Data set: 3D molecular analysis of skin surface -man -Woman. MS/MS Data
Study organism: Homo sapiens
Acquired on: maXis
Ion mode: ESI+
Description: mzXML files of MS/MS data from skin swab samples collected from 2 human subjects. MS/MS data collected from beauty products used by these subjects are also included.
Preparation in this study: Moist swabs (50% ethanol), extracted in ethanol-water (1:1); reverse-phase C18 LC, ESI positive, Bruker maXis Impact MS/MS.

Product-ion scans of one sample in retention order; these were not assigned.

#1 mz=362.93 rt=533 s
- dominant, over 30%: 158.96 226.95 227.96
- intermediate, 10 to 30%: 90.97 120.96 124.08 159.97 178.45 184.67 214.57 239.47 295.09 357.42 360.32 361.12 361.32 362.93 363.18
- minor, up to 10%: 121.91 142.25 143.01 161.21 225.52 226.91 291.03 296.87 363.07 363.33

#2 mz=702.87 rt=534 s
- dominant, over 30%: 158.96 226.95 566.89 702.86
- intermediate, 10 to 30%: 139.85 213.87 227.00 227.96 299.38 352.14 362.93 364.93 365.14 383.91 409.28 430.39 430.91 478.86 498.89 511.76 567.88 567.92 568.91 586.58 591.55 634.88 699.70 700.14

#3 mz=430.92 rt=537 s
- dominant, over 30%: 226.95
- intermediate, 10 to 30%: 100.66 184.89 201.07 227.96 294.95 362.93 365.13 428.37 429.18 429.32 431.15 431.23
- minor, up to 10%: 90.20 139.74 158.97 237.53 363.24 384.82 428.32

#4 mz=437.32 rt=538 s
- dominant, over 30%: 245.21 251.60 258.70 258.89 435.35 437.28 437.33
- intermediate, 10 to 30%: 82.34 203.90 209.95 243.95 248.13 253.87 320.86 322.27 324.95 367.22 419.35 434.22 435.23 435.28 437.19 437.22 437.24
- minor, up to 10%: 80.54 417.40

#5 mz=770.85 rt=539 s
- dominant, over 30%: 158.96 226.95 362.92 430.91 498.90
- intermediate, 10 to 30%: 90.97 108.54 148.63 186.87 227.21 227.95 230.93 233.08 237.11 251.29 255.30 286.73 364.92 438.23 496.88 497.37 566.88 567.07 570.79 634.87 702.82 702.88 770.60

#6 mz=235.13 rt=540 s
- dominant, over 30%: 135.06 235.13
- intermediate, 10 to 30%: 115.12 147.83 163.94 169.86 189.58 219.18 233.16 235.16
- minor, up to 10%: 213.69

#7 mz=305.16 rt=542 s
- dominant, over 30%: 303.14 305.13 305.16 305.25
- intermediate, 10 to 30%: 249.26 275.14
- minor, up to 10%: 276.21

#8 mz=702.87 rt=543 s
- dominant, over 30%: 90.97 169.38 226.95 362.92 430.91 437.17 498.89
- intermediate, 10 to 30%: 91.43 242.92 254.92 263.12 306.90 329.30 365.14 367.28 381.97 428.90 430.41 431.95 498.91 499.41 524.82 566.89 624.58 634.88 636.88 702.56 702.83

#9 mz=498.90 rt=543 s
- dominant, over 30%: 226.95
- intermediate, 10 to 30%: 77.92 161.29 294.94 362.93 431.27 497.32
- minor, up to 10%: 87.20 158.96 173.49 190.36 227.95 329.28 357.41 360.79 365.05

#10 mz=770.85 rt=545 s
- dominant, over 30%: 226.95 294.93 430.91 634.87 702.86 770.86
- intermediate, 10 to 30%: 131.33 135.06 141.82 158.97 179.88 180.75 208.00 227.95 267.53 336.92 362.93 393.30 405.31 566.87 599.83 635.87 636.64 636.85 746.50 768.81 768.87 770.92

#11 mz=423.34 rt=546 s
- dominant, over 30%: 412.28 423.24 423.34
- intermediate, 10 to 30%: 147.94 171.47 216.92 222.03 225.18 242.93 253.07 255.06 288.92 308.82 312.09 364.21 378.82 381.29 385.17 391.73 421.12 421.41 423.16 423.28
- minor, up to 10%: 300.37

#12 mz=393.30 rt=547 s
- dominant, over 30%: 393.29
- intermediate, 10 to 30%: 141.98 267.57 350.81 393.20
- minor, up to 10%: 98.57 147.96 166.06 178.98 202.00 212.29 226.95 236.13 243.95 262.95 265.96 277.14 291.22 304.08 352.81 355.50 368.82 370.82 391.21 392.93 393.17 393.24 393.51

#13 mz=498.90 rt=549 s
- dominant, over 30%: 226.95 294.94 362.92
- intermediate, 10 to 30%: 109.80 113.37 124.68 155.49 158.96 163.97 180.84 211.76 227.96 228.95 304.98 325.11 388.84 400.88 452.05 496.19 497.28 497.34 497.38 498.89
- minor, up to 10%: 196.78 229.25 248.84 368.69 455.13

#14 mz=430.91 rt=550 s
- dominant, over 30%: 226.95 294.94 362.92
- intermediate, 10 to 30%: 90.75 100.71 158.96 205.64 218.18 237.18 309.65 311.30 311.94 359.24 366.04 428.32 429.31 430.92
- minor, up to 10%: 90.79 103.75 227.94 231.09 265.14 312.28 361.85 363.92 365.15 430.92 431.30

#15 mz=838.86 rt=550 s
- dominant, over 30%: 158.96 430.91 566.88 702.86
- intermediate, 10 to 30%: 88.39 226.95 227.95 294.96 306.72 329.23 362.92 423.34 446.88 498.90 523.44 544.43 567.90 569.92 608.87 634.90 635.88 770.82 815.38 817.58 819.53 836.03 838.84 838.91

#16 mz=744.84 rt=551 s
- dominant, over 30%: 81.36 200.95 226.95 230.50 284.43 360.96 362.93 386.87 412.89 430.90 439.88 473.82 556.86 566.87 583.90 608.88 688.91 700.97 701.41 702.87 703.73
- intermediate, 10 to 30%: 158.96 370.02 459.23 494.93 570.59 708.97 709.36

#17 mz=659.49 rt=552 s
- dominant, over 30%: 184.88 252.88 424.35 583.01 591.48 593.49 626.88 632.58
- intermediate, 10 to 30%: 119.08 182.89 227.95 228.95 381.35 420.85 421.18 423.34 432.88 454.91 456.83 510.66 592.49 592.82 594.51 607.39 611.10 613.47 656.32 656.48

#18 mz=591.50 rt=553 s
- dominant, over 30%: 226.95 542.63 591.50
- intermediate, 10 to 30%: 80.21 143.19 249.10 254.88 268.18 318.22 320.86 388.14 388.84 390.87 430.90 456.83 498.90 524.82 554.38 563.48 576.43 577.36 588.42 589.38 589.39 589.41 589.46 591.39
- minor, up to 10%: 365.92

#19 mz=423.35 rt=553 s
- dominant, over 30%: 423.34
- intermediate, 10 to 30%: 93.01 183.78 214.09 216.92 218.92 355.07 368.91 377.33 407.72 421.26 423.14 423.23
- minor, up to 10%: 76.02 111.40 226.94 270.80 385.49 391.63 392.38 423.62

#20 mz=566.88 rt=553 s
- dominant, over 30%: 158.96 226.95 430.91 431.92 566.88
- intermediate, 10 to 30%: 90.64 155.19 173.20 191.02 207.11 220.44 224.93 226.79 294.92 294.95 360.73 362.93 365.78 388.86 436.86 457.22 498.87 498.91
- minor, up to 10%: 148.77 176.97 240.27 361.20 433.85

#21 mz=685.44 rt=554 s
- dominant, over 30%: 685.43
- intermediate, 10 to 30%: 145.11 186.89 200.95 209.08 216.42 242.93 293.16 313.16 362.92 378.90 379.90 430.91 454.76 498.91 545.77 617.39 618.46 620.52 664.45 681.58 683.45 685.51
- minor, up to 10%: 230.93 245.70 621.39 666.47 681.32

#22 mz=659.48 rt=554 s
- dominant, over 30%: 591.50 592.50
- intermediate, 10 to 30%: 158.96 184.89 189.06 320.87 337.10 362.92 363.92 383.14 386.85 456.82 519.25 526.81 545.16 589.32 590.51 591.15 591.55 592.35 592.50 593.49 593.52 607.38 638.83 643.06 656.67 657.94

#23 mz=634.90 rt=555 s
- dominant, over 30%: 226.95 362.92 430.92 498.90 566.89 634.88
- intermediate, 10 to 30%: 86.19 92.92 125.17 158.35 158.96 224.93 226.98 249.70 278.57 279.01 294.94 301.24 365.12 431.91 432.93 495.80 499.90 501.91 534.85 592.33 631.45 632.93

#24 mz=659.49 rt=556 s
- dominant, over 30%: 591.49
- intermediate, 10 to 30%: 252.87 491.73 524.81 592.50 593.51
- minor, up to 10%: 162.93 163.01 195.87 226.94 230.93 301.21 302.21 327.08 340.84 345.55 352.89 389.24 401.38 430.91 453.88 457.85 545.18 566.93 595.50 607.38 613.16 641.41

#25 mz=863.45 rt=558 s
- dominant, over 30%: 158.96 226.95
- intermediate, 10 to 30%: 158.97 173.87 184.89 229.54 245.90 250.88 266.64 293.14 294.94 297.80 320.85 337.06 352.85 447.89 447.92 453.85 463.81 525.82 591.49 658.54 660.80 677.87 817.14 860.12 860.54 861.19

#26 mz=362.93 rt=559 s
- dominant, over 30%: 226.95
- intermediate, 10 to 30%: 81.67 87.16 119.08 158.79 158.96 159.96 179.52 227.46 267.50 288.59 295.09 308.77 325.06 360.32 361.17
- minor, up to 10%: 117.28 226.13 226.75 226.98 227.23 228.18 326.39 361.31 363.16

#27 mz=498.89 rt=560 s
- dominant, over 30%: 226.95 362.93
- intermediate, 10 to 30%: 78.11 211.07 227.95 227.99 230.93 263.01 307.40 365.92 379.24 388.85 496.31 496.32 496.34 497.39
- minor, up to 10%: 88.25 184.90 227.15 265.95 294.94 363.01 363.25 494.89

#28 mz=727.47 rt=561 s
- dominant, over 30%: 591.50 592.50 685.43 686.43
- intermediate, 10 to 30%: 147.64 158.97 183.05 184.89 265.06 298.92 360.07 403.13 569.77 591.69 591.84 592.57 593.53 594.82 636.48 657.40 687.43 687.53 688.47 727.45
- minor, up to 10%: 430.92 511.38 679.54 704.47

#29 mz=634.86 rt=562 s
- dominant, over 30%: 158.97 226.95 362.92 430.91
- intermediate, 10 to 30%: 86.54 90.98 185.05 205.10 235.88 298.73 310.30 354.37 354.88 363.93 426.82 431.92 445.41 498.89 566.87 631.45 632.43 634.48 634.86 635.15
- minor, up to 10%: 352.29 364.23 427.39 500.97

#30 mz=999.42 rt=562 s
- dominant, over 30%: 99.67 153.17 180.88 226.85 226.95 294.95 313.91 322.83 337.10 362.93 364.93 430.91 703.90 719.86 962.82 996.23 997.22 997.37 999.34 999.77
- intermediate, 10 to 30%: 270.97 322.87 338.21 387.08 405.96 994.83 995.18 995.83

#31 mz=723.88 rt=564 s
- dominant, over 30%: 226.95 591.49 592.50 685.43 686.43
- intermediate, 10 to 30%: 158.96 234.91 242.92 243.93 320.86 336.93 362.94 404.91 448.75 566.80 591.34 591.60 625.57 657.56 658.82 660.79 686.35 686.54 697.16 697.71 720.48 721.52 721.63

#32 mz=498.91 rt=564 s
- dominant, over 30%: 226.95 294.94
- intermediate, 10 to 30%: 82.63 84.88 92.28 138.26 158.96 178.80 227.95 228.95 235.83 360.32 361.23 362.92 363.06 363.91 430.91
- minor, up to 10%: 176.98 194.27 229.92 295.95 297.93

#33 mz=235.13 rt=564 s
- dominant, over 30%: 235.13
- intermediate, 10 to 30%: 107.97 169.87
- minor, up to 10%: 201.77

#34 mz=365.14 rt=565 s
- dominant, over 30%: 226.95 365.13
- intermediate, 10 to 30%: 107.16 121.06 133.15 159.96 205.12 206.70 215.29 363.17 363.29 365.20
- minor, up to 10%: 76.53 96.12 156.43 158.96 183.47 185.02 219.32 227.94 228.96 258.71 294.94 299.03 346.20 347.18 363.23 365.07

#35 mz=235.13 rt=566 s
- dominant, over 30%: 235.13
- intermediate, 10 to 30%: 84.25 122.64 203.06 210.89 224.90 235.08
- minor, up to 10%: 135.03 135.15 135.66 222.13 235.34 235.41 235.48

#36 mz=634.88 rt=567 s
- dominant, over 30%: 226.95 362.92 430.91
- intermediate, 10 to 30%: 135.05 158.96 294.94 352.90 362.84 363.92 431.91 432.91 566.89 614.18 631.29 634.88
- minor, up to 10%: 78.05 227.94 269.19 297.17 298.26 298.91 327.61 349.24 362.74 430.99 431.02 498.89 540.67

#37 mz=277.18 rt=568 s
- dominant, over 30%: 277.18
- intermediate, 10 to 30%: 89.22 117.52 208.94 238.33 245.20 261.54 274.71 277.10 277.14 277.33
- minor, up to 10%: 149.78 275.18 277.30 277.41

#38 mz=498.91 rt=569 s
- dominant, over 30%: 226.95
- intermediate, 10 to 30%: 81.78 90.98 102.62 133.96 174.33 226.65 227.96 243.46 294.94 320.87 362.93 455.31 476.35 497.20
- minor, up to 10%: 104.39 152.20 158.97 228.66 229.58 276.67 496.37

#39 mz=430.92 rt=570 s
- dominant, over 30%: 226.95 362.93
- intermediate, 10 to 30%: 158.96 294.94 429.32
- minor, up to 10%: 81.96 90.42 96.09 136.73 155.72 155.89 156.95 160.31 168.55 174.56 201.87 226.74 227.97 294.16 295.94 310.22 311.29 364.93 428.25 430.92 431.18 431.22 431.27

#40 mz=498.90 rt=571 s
- dominant, over 30%: 226.95
- intermediate, 10 to 30%: 203.36 241.21 294.94 295.02 362.93 363.94 483.10 497.31
- minor, up to 10%: 90.88 111.37 119.77 125.87 148.07 158.96 225.21 226.91 227.59 227.79 227.96 228.96 229.43 251.10 430.92 480.37 496.33 496.80 497.13

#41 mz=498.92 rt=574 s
- dominant, over 30%: 226.95 294.94 362.93
- intermediate, 10 to 30%: 109.33 158.96 227.96 299.06 365.87 385.06 430.92
- minor, up to 10%: 155.69 226.91 227.00 227.24 250.88 439.15 491.63

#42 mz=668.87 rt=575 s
- dominant, over 30%: 140.49 158.97 226.95 242.92 255.43 284.90 294.93 320.88 341.60 362.93 362.94 401.54 430.91 432.91 465.25 498.90 566.89 571.40 629.15 635.18 641.13 668.66 668.94
- intermediate, 10 to 30%: 283.26 293.09 499.90 567.97 666.62

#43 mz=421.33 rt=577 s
- dominant, over 30%: 421.33
- intermediate, 10 to 30%: 127.20 141.33 216.92 226.94 226.96 231.89 279.13 308.25 336.91 354.89 400.89 405.06 421.21
- minor, up to 10%: 116.43 185.09 195.12 326.67 419.23 419.26 421.14

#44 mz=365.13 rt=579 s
- dominant, over 30%: 226.95 363.24 365.13
- intermediate, 10 to 30%: 77.12 90.98 94.01 96.56 109.68 129.65 158.96 173.32 226.82 227.96 228.95 229.76 252.88 269.79 294.94 297.13 297.25 318.18 320.81 320.86 354.49 362.23 363.22 363.30 365.02

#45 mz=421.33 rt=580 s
- dominant, over 30%: 101.76 200.02 216.92 299.40 314.96 352.91 354.90 421.13 421.25 421.33 421.36
- intermediate, 10 to 30%: 139.57 416.03 421.19

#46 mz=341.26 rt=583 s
- dominant, over 30%: 341.26
- intermediate, 10 to 30%: 197.11 205.10 207.11 233.02 304.30 325.15 338.33 339.11 339.15 339.23 339.29 341.19 341.22 341.32
- minor, up to 10%: 338.72

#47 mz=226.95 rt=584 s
- dominant, over 30%: 158.96
- intermediate, 10 to 30%: 87.17 90.98 117.96 118.96 126.97 138.97 163.97 184.99 216.78 217.03 227.04 227.16
- minor, up to 10%: 87.52 143.96 146.96 201.28

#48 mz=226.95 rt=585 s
- dominant, over 30%: 158.96
- intermediate, 10 to 30%: 87.73 90.98 94.35 143.95 160.96 162.02 164.97 184.98 185.09 187.08 211.11 223.80 226.96 227.15
- minor, up to 10%: 89.38 160.37 164.46 227.19

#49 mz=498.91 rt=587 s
- dominant, over 30%: 226.95
- intermediate, 10 to 30%: 74.91 362.92
- minor, up to 10%: 100.45 102.63 105.55 106.54 113.86 138.93 158.96 227.95 228.95 252.88 283.95 294.94 320.86 326.07 363.93 370.81 381.92 388.84 413.25 430.92 431.91 459.81 468.29 481.15 499.25

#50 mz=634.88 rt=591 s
- dominant, over 30%: 158.97 226.95 362.93 430.91
- intermediate, 10 to 30%: 84.48 90.98 132.91 133.78 157.45 220.94 221.70 227.95 247.93 250.31 294.94 299.17 311.54 325.25 328.97 363.94 419.32 431.93 432.90 471.08 498.91 567.05 632.59 633.11

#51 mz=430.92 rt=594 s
- dominant, over 30%: 226.95
- intermediate, 10 to 30%: 158.96 362.93
- minor, up to 10%: 79.83 104.16 107.40 121.63 134.69 135.01 137.23 138.98 141.52 147.45 162.42 170.35 192.86 200.04 212.00 227.95 228.96 294.94 296.95 364.93 429.25 429.31 430.91 431.21 431.26
